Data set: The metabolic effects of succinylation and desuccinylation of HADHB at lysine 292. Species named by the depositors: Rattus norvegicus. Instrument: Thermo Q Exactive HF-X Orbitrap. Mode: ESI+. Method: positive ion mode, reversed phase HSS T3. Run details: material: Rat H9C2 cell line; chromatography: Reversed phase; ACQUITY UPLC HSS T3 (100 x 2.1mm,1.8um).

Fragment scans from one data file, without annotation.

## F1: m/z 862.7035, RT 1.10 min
# dominant (above 60% of base peak)
288.8609 301.0161 390.8085 430.8021 532.7499
# major (25-60%)
63.9257 67.0761 112.8973 164.9309 305.3398 507.6793 700.7366 845.0576

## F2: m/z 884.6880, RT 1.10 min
# dominant (above 60% of base peak)
164.9309 301.0385
# major (25-60%)
63.0251 111.9873 430.8021 452.4638 532.7499 554.7260 634.6953 672.7313

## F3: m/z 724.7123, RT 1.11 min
# dominant (above 60% of base peak)
164.9309 288.8600 430.8031 532.7499
# major (25-60%)
301.0273 328.8509 338.8087 390.8085 470.7942 554.7260
# minor (5-25%)
246.1748 274.0312 283.0679 304.8307

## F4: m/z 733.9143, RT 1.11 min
# dominant (above 60% of base peak)
164.9312
# major (25-60%)
374.0352
# minor (5-25%)
97.0199 142.9475 266.8801 288.8617 301.0273 368.8247 368.9236 390.8085 441.1302 515.9700

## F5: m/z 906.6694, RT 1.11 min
# dominant (above 60% of base peak)
301.0497 554.7260
# major (25-60%)
157.1774 164.9309 187.1075 200.1092 392.9571 430.8022 532.7499

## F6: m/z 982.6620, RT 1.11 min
# dominant (above 60% of base peak)
301.0329 430.8022 532.7499 554.7260 634.6953
# major (25-60%)
164.9309 590.7537 652.7161

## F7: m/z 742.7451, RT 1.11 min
# dominant (above 60% of base peak)
288.8601 390.8078
# major (25-60%)
164.9307 408.8167 492.7512 510.7628
# minor (5-25%)
142.9475 186.9125 266.8804 306.8690 426.8261 430.8008 448.8079 528.7755

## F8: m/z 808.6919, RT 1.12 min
# dominant (above 60% of base peak)
164.9307 301.0273
# major (25-60%)
142.9475 288.8609 430.8021 470.7942 532.7499 554.7260
# minor (5-25%)
66.9960 152.1040 583.2575 614.6859

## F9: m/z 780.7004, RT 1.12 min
# dominant (above 60% of base peak)
164.9309 288.8609 301.0329 304.8364 390.8085 406.7832 548.7162
# major (25-60%)
142.9475 180.9028 430.8021 446.7735 470.7942 554.7260 777.8582

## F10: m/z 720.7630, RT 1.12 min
# dominant (above 60% of base peak)
164.9310 288.8608
# major (25-60%)
266.8783 306.8691 368.8247 386.8332 390.8101 408.8165 426.8271
# minor (5-25%)
142.9475 301.0161 328.8509 430.8021 470.7832

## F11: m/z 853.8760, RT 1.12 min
# dominant (above 60% of base peak)
164.9308
# major (25-60%)
266.8795 288.8597 301.0385
# minor (5-25%)
110.9614 136.0622 142.9475 224.7892 254.2331 368.8323 374.0346 390.8085 399.8278 772.4139

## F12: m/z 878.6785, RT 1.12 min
# dominant (above 60% of base peak)
164.9309 288.8609 301.0497 406.7832 446.7735 548.7162 566.7267
# major (25-60%)
142.9475 180.9028 266.8795 301.0105 304.8364 390.8085 483.7316

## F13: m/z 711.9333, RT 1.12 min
# dominant (above 60% of base peak)
164.9309 374.0349
# major (25-60%)
515.9698
# minor (5-25%)
124.9374 136.0622 142.9471 226.8841 266.8748 288.8557 301.0497 346.8488 375.0384 392.0305 493.9882

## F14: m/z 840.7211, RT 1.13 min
# dominant (above 60% of base peak)
164.9314 288.8607 301.0497 390.8085
# major (25-60%)
124.9379 136.0622 142.9475 266.8795 374.0346 408.8165 426.7609 430.8021 528.7726
# minor (5-25%)
72.0814

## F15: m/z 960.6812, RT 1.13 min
# dominant (above 60% of base peak)
142.9475 164.9309 288.8609 301.0161 301.0553 374.0347 390.8085 430.8022 532.7499
# major (25-60%)
124.9379 289.0824 527.6259 550.7502 635.7609

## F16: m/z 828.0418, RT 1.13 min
# dominant (above 60% of base peak)
374.0262
# major (25-60%)
124.9377 142.9474 164.9308 222.9157 244.8943 392.0304 493.9765 608.0139
# minor (5-25%)
226.8877 238.9670 256.9792 318.9344 358.9295

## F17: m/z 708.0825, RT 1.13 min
# dominant (above 60% of base peak)
222.9154
# major (25-60%)
124.9376 142.9473 318.9332 336.9475
# minor (5-25%)
136.0617 164.9307 204.9035 238.9687 250.0928 256.9789 374.0250 392.0304 472.0029

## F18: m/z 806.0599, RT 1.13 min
# dominant (above 60% of base peak)
222.9127
# major (25-60%)
124.9380 142.9479 318.9339 336.9485 472.0038
# minor (5-25%)
136.0623 164.9316 204.9037 238.9692 250.0935 256.9792 374.0269 392.0346

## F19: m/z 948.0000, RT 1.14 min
# dominant (above 60% of base peak)
136.0622 222.9128 374.0270 608.0228
# major (25-60%)
124.9380 142.9479 164.9317 244.8947 392.0323 493.9781
# minor (5-25%)
238.9688 250.0937 330.0706 472.0028

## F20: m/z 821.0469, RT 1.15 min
# dominant (above 60% of base peak)
136.0624
# major (25-60%)
97.0292 250.0937 301.0273 372.0237 374.0325
# minor (5-25%)
124.9379 200.9323 222.9160 318.9341 330.0706 392.0305 464.8741 471.9918

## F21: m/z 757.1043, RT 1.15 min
# dominant (above 60% of base peak)
136.0622 200.9321
# major (25-60%)
97.0291 216.9878 250.0934 296.9538
# minor (5-25%)
198.9775 301.0273 314.9665 330.0715 330.8509 352.0520 450.0159
# trace (below 5%)
138.0551

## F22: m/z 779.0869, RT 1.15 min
# dominant (above 60% of base peak)
222.9149
# major (25-60%)
124.9375 136.0616
# minor (5-25%)
97.0289 142.9487 204.9024 238.9688 250.0928 301.0385 318.9332 330.0697 336.9471 374.0342 472.0027

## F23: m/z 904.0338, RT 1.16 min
# dominant (above 60% of base peak)
136.0623 222.9127
# major (25-60%)
250.0942 318.9351 472.0032
# minor (5-25%)
97.0292 124.9379 142.9482 238.9688 301.0329 330.0706 336.9498 568.0179 586.0346

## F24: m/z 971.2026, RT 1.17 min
# dominant (above 60% of base peak)
136.0613
# minor (5-25%)
97.0285 232.0860 330.0771 348.0725 428.0384
# trace (below 5%)
250.0937 301.0497

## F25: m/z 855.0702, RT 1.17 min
# dominant (above 60% of base peak)
136.0623
# minor (5-25%)
97.0292 200.9323 348.0725
# trace (below 5%)
137.0644

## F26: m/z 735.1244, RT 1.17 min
# dominant (above 60% of base peak)
136.0623
# minor (5-25%)
97.0295 348.0750
# trace (below 5%)
200.9322 428.0319

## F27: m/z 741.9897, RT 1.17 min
# dominant (above 60% of base peak)
136.0622
# minor (5-25%)
91.0579 97.0292 164.9309 287.9565 299.0634 301.0273 330.8434 367.9290 374.0346 401.9881 408.8608 481.9553 561.9202

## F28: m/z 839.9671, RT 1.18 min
# dominant (above 60% of base peak)
136.0621
# minor (5-25%)
97.0293 138.0551 222.9160 250.0937 301.0497 330.8445 374.0346 391.9056 505.9401 561.9202
# trace (below 5%)
232.0822 396.7898 401.9907

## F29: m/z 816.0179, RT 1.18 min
# dominant (above 60% of base peak)
136.0622
# major (25-60%)
97.0292 401.9907 481.9566
# minor (5-25%)
76.0220 112.0509 200.9323 250.0937 287.9565 301.0385 330.0706 330.8509 367.9215 678.6327

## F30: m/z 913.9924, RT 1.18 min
# dominant (above 60% of base peak)
136.0622
# major (25-60%)
481.9532
# minor (5-25%)
76.0220 97.0292 152.0556 164.9309 250.0937 266.8748 301.0105 301.0441 330.0706 344.9016 401.9907 627.5300

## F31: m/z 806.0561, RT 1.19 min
# dominant (above 60% of base peak)
136.0621 222.9158
# major (25-60%)
124.9378 142.9476 250.0938 318.9330 336.9486 472.0026
# minor (5-25%)
97.0292 152.0576 204.9039 238.9688 301.0497 392.0305

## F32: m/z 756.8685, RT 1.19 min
# dominant (above 60% of base peak)
136.0621
# minor (5-25%)
97.0292 164.9309 200.9319 250.0937 301.0329 330.8445

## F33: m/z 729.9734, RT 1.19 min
# dominant (above 60% of base peak)
136.0622
# minor (5-25%)
97.0292 112.0509 142.9475 164.9309 250.0894 287.9565 301.0385 330.8445 401.9933 402.7792 435.7787 481.9548 561.9202

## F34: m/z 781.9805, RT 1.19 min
# dominant (above 60% of base peak)
136.0624
# major (25-60%)
97.0281 301.0329
# minor (5-25%)
124.9379 137.0644 142.9475 164.9309 203.2204 250.0937 272.8614 331.6599 350.8708 352.8262 374.0424

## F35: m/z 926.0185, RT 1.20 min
# dominant (above 60% of base peak)
136.0622
# major (25-60%)
97.0292 142.9493 301.0497 374.0269
# minor (5-25%)
124.9379 164.9309 206.0549 222.9160 227.8114 248.0765 270.0432 402.7792 608.0167

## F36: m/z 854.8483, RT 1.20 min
# dominant (above 60% of base peak)
136.0623
# minor (5-25%)
97.0292 142.9475 164.9309 200.9323 250.0937 288.8609 301.0217
# trace (below 5%)
266.8748

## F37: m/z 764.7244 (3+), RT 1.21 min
# dominant (above 60% of base peak)
430.8018 532.7504 550.7524
# major (25-60%)
288.8610 301.0161 352.8263 390.8086 402.7793 503.9425 510.7633 582.8950
# minor (5-25%)
301.0498 492.7531 630.7148

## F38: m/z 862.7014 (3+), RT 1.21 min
# dominant (above 60% of base peak)
532.7505
# major (25-60%)
418.7735 430.8023 492.7648 550.7504 582.8950 630.7318
# minor (5-25%)
250.0938 301.0554 352.8264 390.8086 497.7340 568.7600 612.7112

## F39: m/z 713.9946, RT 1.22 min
# dominant (above 60% of base peak)
136.0625
# major (25-60%)
352.8271
# minor (5-25%)
97.0292 142.9475 152.0556 155.0811 164.9309 203.2204 248.0765 301.0161 301.0553 411.1155 468.8592 669.3165

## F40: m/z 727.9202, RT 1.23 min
# dominant (above 60% of base peak)
136.0623
# minor (5-25%)
86.0970 97.0295 142.9475 164.9286 301.0553 378.8979 402.7792
# trace (below 5%)
132.1010

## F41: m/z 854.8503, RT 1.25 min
# dominant (above 60% of base peak)
136.0622
# minor (5-25%)
97.0290 164.9309 200.9323 301.0273
# trace (below 5%)
152.0577 348.0656

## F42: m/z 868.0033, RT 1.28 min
# dominant (above 60% of base peak)
136.0622
# major (25-60%)
97.0292 301.0385
# minor (5-25%)
79.0889 122.8564 171.9894 250.0937 305.9709 330.8445 582.6381

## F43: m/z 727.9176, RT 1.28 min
# dominant (above 60% of base peak)
136.0623
# major (25-60%)
97.0294
# minor (5-25%)
378.8959 402.7792
# trace (below 5%)
152.0556 301.0497 531.9588

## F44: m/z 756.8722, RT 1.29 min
# dominant (above 60% of base peak)
136.0622
# minor (5-25%)
97.0293
# trace (below 5%)
330.8445

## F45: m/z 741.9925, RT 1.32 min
# dominant (above 60% of base peak)
136.0615
# minor (5-25%)
73.0475 91.0579 97.0292 112.0509 152.0577 287.9618 299.0634 301.0441 330.8445 372.2318 401.9907 481.9548 561.9202

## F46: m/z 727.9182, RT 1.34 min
# dominant (above 60% of base peak)
136.0621
# minor (5-25%)
97.0293 152.0556 301.0441 378.8966 402.7792

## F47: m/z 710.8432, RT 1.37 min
# dominant (above 60% of base peak)
136.0621 398.8139
# major (25-60%)
301.0385 402.7805 416.8283
# minor (5-25%)
97.0292 112.0509 152.0576 336.8688 384.7670 397.8270 420.7861 478.7789 632.7601

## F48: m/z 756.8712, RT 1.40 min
# dominant (above 60% of base peak)
136.0621
# minor (5-25%)
97.0292 301.0217 330.8445

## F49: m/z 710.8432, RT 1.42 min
# dominant (above 60% of base peak)
136.0622 398.8168
# major (25-60%)
97.0292 397.8355 402.7786 416.8298
# minor (5-25%)
112.0509 174.1328 237.9371 301.0329 384.7670 419.7780 420.7861 495.7846

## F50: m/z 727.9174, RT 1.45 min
# dominant (above 60% of base peak)
136.0623
# minor (5-25%)
97.0282 301.0497 378.8961

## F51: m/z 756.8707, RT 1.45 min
# dominant (above 60% of base peak)
136.0621
# minor (5-25%)
97.0291 301.0273

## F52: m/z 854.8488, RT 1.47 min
# dominant (above 60% of base peak)
136.0621
# minor (5-25%)
97.0292 201.0730 301.0441 490.1681 603.4078 701.5139
# trace (below 5%)
163.9507 178.1273 358.2014 370.0061

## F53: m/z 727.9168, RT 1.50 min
# dominant (above 60% of base peak)
136.0623
# minor (5-25%)
97.0292 301.0385 378.8961
# trace (below 5%)
91.0579

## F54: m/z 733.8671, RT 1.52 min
# dominant (above 60% of base peak)
136.0622
# major (25-60%)
97.0292
# minor (5-25%)
112.0509 164.9309 301.0217 330.8445 402.7792 407.8510

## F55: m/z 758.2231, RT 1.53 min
# dominant (above 60% of base peak)
136.0625 299.0630
# major (25-60%)
73.0476 91.0580 167.0549 359.0252
# minor (5-25%)
97.0292 137.0661 149.0456 225.0427 239.0957 281.0490 301.0329 344.9772

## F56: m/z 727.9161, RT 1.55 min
# dominant (above 60% of base peak)
136.0623
# minor (5-25%)
97.0291 137.0661 301.0217 378.8961

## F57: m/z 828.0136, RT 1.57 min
# dominant (above 60% of base peak)
136.0623
# minor (5-25%)
97.0281 148.0620 250.0937 301.0273

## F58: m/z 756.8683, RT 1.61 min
# dominant (above 60% of base peak)
136.0621
# minor (5-25%)
97.0292 301.0441
# trace (below 5%)
330.8445

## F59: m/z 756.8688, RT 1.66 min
# dominant (above 60% of base peak)
136.0623
# minor (5-25%)
97.0294 301.0217 330.8445

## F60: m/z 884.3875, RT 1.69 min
# dominant (above 60% of base peak)
301.0329
# major (25-60%)
136.0622 451.9786 492.0609 744.8955

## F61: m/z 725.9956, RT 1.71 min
# dominant (above 60% of base peak)
136.0623
# minor (5-25%)
97.0293 120.0803 287.9568 330.8443 367.9215 401.9906 481.9572 561.9227
# trace (below 5%)
178.0712 232.0822 408.8608

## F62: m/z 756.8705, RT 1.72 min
# dominant (above 60% of base peak)
136.0622
# minor (5-25%)
97.0292 330.8445
# trace (below 5%)
250.0937 301.0217

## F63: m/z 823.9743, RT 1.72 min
# dominant (above 60% of base peak)
136.0621
# minor (5-25%)
97.0292 120.0801 269.2778 301.0441 330.8445 401.9821 408.8520 481.9548 505.5858 522.5624 561.9202 723.6039 765.5011

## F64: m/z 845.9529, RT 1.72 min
# dominant (above 60% of base peak)
136.0621
# major (25-60%)
301.0385 352.8262
# minor (5-25%)
66.9989 77.0085 88.9012 140.8678 180.0414 201.2414 582.8948 596.7800

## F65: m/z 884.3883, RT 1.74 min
# dominant (above 60% of base peak)
136.0622 301.0329
# major (25-60%)
97.9228 189.1126 202.1393 257.8571 377.0267 536.9326

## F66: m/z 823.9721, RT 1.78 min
# dominant (above 60% of base peak)
136.0622
# minor (5-25%)
93.9758 97.0292 120.0801 238.1066 301.0161 330.8445 366.2679 408.8609 561.9202 634.2492 707.7585

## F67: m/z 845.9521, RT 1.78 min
# dominant (above 60% of base peak)
136.0624
# major (25-60%)
301.0217 352.8262
# minor (5-25%)
137.0644 301.0553 582.8948 591.5715

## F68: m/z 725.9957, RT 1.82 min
# dominant (above 60% of base peak)
136.0621
# minor (5-25%)
73.0475 97.0294 120.0815 287.9565 301.0329 330.8444 401.9907 408.8520 481.9548 561.9224
# trace (below 5%)
70.0664 178.0712 367.9215

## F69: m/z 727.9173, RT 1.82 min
# dominant (above 60% of base peak)
136.0623
# minor (5-25%)
97.0283 301.0273 378.8958
# trace (below 5%)
70.0657 137.0644

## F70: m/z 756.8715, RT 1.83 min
# dominant (above 60% of base peak)
136.0622
# minor (5-25%)
97.0292 301.0385 330.8445

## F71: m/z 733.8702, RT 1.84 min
# dominant (above 60% of base peak)
136.0623
# major (25-60%)
97.0293
# minor (5-25%)
112.0509 152.0556 179.8833 203.1986 264.9431 301.0441 330.8445 402.7792
# trace (below 5%)
277.8596 347.8495

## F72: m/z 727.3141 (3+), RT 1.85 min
# dominant (above 60% of base peak)
378.8968 561.9203 562.9226
# major (25-60%)
301.0442 330.8445 400.8770 531.9589 1372.5386
# minor (5-25%)
232.0823 233.8804 243.1065 299.8367 314.2597 373.4297

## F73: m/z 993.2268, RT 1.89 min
# dominant (above 60% of base peak)
136.0622 177.0324 301.0441
# major (25-60%)
159.0578 175.0516 205.9565 268.9508 437.1491 457.8215 590.2761

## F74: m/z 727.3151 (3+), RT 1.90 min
# dominant (above 60% of base peak)
378.8967
# major (25-60%)
232.0823 250.0938 301.0161 301.0498 330.8510 400.8770 561.9203 562.9226
# minor (5-25%)
171.0754 183.9124 261.1420 803.9031

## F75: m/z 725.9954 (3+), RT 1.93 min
# dominant (above 60% of base peak)
561.9230
# major (25-60%)
301.0218 330.8445 401.9908 481.9549
# minor (5-25%)
250.0938 299.0579 301.0554 359.0326 400.8770 408.8610 1693.6082 1806.5530 2006.5702

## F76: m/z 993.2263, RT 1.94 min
# dominant (above 60% of base peak)
136.0622 177.0332 301.0441 437.1503
# major (25-60%)
159.0578 259.1108 293.0969 566.1913
# minor (5-25%)
102.0551 142.0854 184.0973 288.0667 294.1013 335.0838

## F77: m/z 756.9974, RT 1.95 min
# dominant (above 60% of base peak)
136.0621
# minor (5-25%)
97.0291 330.8432 348.8616
# trace (below 5%)
112.0509 137.0661 202.1084 301.0161 301.0497

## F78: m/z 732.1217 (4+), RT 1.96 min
# dominant (above 60% of base peak)
385.0594
# major (25-60%)
227.0053 283.1089 301.0498 392.0307 400.7823 732.1205
# minor (5-25%)
250.0938 422.8696 512.8018 560.9208 683.3833 1337.5234 1984.7502

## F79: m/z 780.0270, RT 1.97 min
# dominant (above 60% of base peak)
136.0624
# major (25-60%)
97.0294 202.1088 250.0939 330.8447
# minor (5-25%)
90.0560 184.0973 301.0497 348.8555 401.8782 408.8520 425.8631 457.8779 481.9568

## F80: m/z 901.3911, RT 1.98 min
# dominant (above 60% of base peak)
102.0551 301.0273
# major (25-60%)
84.0809 130.0503 136.0622 241.0805 513.8003

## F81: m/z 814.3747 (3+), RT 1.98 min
# dominant (above 60% of base peak)
301.0442
# major (25-60%)
250.0938 1157.0074

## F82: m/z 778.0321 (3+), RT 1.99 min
# dominant (above 60% of base peak)
202.1054 250.0938 301.0106 301.0442 352.8335 429.8248 582.8950
# major (25-60%)
244.5247 253.8419 328.8510 412.3353 447.8502 791.6636 1608.5168

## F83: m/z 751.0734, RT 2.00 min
# dominant (above 60% of base peak)
136.0622
# major (25-60%)
97.0291
# minor (5-25%)
202.1084 250.0937 301.0273 316.9380 318.8974 378.8961 396.9086 404.0056 451.9992 501.9807
# trace (below 5%)
184.0973 349.9976

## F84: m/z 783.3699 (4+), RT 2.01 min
# dominant (above 60% of base peak)
241.0806 301.0274
# major (25-60%)
240.1351 259.0930 307.6556 437.2180 462.1745 475.5566 1129.5383 1262.8738 3116.2803

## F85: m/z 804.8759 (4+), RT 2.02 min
# dominant (above 60% of base peak)
301.0218
# major (25-60%)
244.8041 249.6486 609.7589 771.4703 2117.2837

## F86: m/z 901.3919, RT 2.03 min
# dominant (above 60% of base peak)
102.0551 136.0605 301.0497
# major (25-60%)
70.0657 84.0445 234.1185 241.0845 259.0929 301.0161 370.3119 509.8475 696.4749

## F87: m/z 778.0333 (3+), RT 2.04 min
# dominant (above 60% of base peak)
202.1054 250.0938 301.0218 301.0554 328.8510 352.8264 429.8248 582.8950 1294.1311
# major (25-60%)
211.7691 508.0480 963.8105 981.1949

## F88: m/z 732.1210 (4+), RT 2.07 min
# dominant (above 60% of base peak)
385.0605 392.0307
# major (25-60%)
227.0053 250.0938 301.0106 301.0498 2386.8679
# minor (5-25%)
301.1171 422.8789 732.1205 760.3437

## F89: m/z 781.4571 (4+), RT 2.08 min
# dominant (above 60% of base peak)
301.0330 561.9204 666.3895 781.4575
# major (25-60%)
250.0938 251.0946 264.5363 308.9107 325.2258 330.8446 408.8521 481.9550 827.3558 1249.3492

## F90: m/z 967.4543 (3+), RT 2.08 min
# dominant (above 60% of base peak)
301.0386
# major (25-60%)
203.1023 216.0988 219.0965 252.1357 258.1064 270.1433 442.1965 919.3788 1406.0560 2715.9719
# minor (5-25%)
199.2521 651.9473

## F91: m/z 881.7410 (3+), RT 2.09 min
# dominant (above 60% of base peak)
301.0218
# major (25-60%)
367.3012 413.1004 2232.9946
